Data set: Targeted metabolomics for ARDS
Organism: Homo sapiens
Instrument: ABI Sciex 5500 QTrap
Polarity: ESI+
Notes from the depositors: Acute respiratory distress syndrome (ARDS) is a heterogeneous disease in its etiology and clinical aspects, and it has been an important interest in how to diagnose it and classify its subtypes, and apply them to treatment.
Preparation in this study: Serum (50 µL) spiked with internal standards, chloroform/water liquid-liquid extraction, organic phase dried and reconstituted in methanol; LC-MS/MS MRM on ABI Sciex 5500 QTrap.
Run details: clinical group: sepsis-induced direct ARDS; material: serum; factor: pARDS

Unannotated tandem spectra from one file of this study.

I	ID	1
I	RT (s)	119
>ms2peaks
578.20  100%
676.50  100%
758.40  100%
766.60  75%
785.40  75%
575.50  50%
729.40  50%
757.40  50%
760.60  50%
772.90  50%

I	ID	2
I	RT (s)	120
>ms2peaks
458.20  100%
759.00  100%
760.80  100%
784.70  100%
703.90  75%
759.60  75%
760.30  75%
803.10  75%
678.30  50%
759.40  50%

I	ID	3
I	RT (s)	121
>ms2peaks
760.80  100%
759.00  75%
780.40  75%
794.20  75%
759.20  50%
776.90  50%
786.60  50%
787.23  50%
799.60  50%
807.60  50%

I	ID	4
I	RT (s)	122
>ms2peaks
732.80  100%
814.80  100%
590.70  75%
789.70  75%
708.70  50%
758.37  50%
758.90  50%
760.50  50%
788.80  50%
457.30  25%

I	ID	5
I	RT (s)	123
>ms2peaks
784.40  100%
760.70  50%
782.70  50%
786.10  50%
792.60  50%
810.46  50%
520.20  33%
574.70  33%
735.90  33%
758.30  33%

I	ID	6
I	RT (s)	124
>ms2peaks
415.80  100%
760.74  100%
719.50  67%
782.90  67%
785.50  67%
789.40  67%
703.60  33%
704.70  33%
732.80  33%
758.30  33%

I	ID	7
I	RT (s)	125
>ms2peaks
811.80  100%
816.10  100%
734.40  67%
758.25  67%
758.77  67%
761.90  67%
810.30  67%
747.80  33%
759.50  33%
782.60  33%

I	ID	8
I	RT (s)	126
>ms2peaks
760.30  100%
782.54  100%
786.30  100%
470.20  67%
758.50  67%
758.80  67%
786.47  67%
786.70  67%
787.40  67%
813.60  67%

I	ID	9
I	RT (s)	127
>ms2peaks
704.60  100%
774.90  100%
801.40  100%
439.10  67%
786.80  67%
813.50  67%

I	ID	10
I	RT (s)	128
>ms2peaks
760.20  100%
760.40  100%
703.50  67%
758.50  67%
787.93  67%
806.50  67%
675.70  33%
761.50  33%
773.00  33%
782.60  33%

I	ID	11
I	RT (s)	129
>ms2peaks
811.40  100%
758.40  75%
760.60  75%
790.80  75%
810.80  75%
441.20  50%
763.40  50%
811.90  50%
636.40  25%
734.50  25%

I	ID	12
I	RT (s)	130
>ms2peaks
760.70  100%
835.50  100%
759.50  67%
759.70  67%
786.90  67%
794.90  67%
825.30  67%
418.10  33%
427.90  33%
605.10  33%
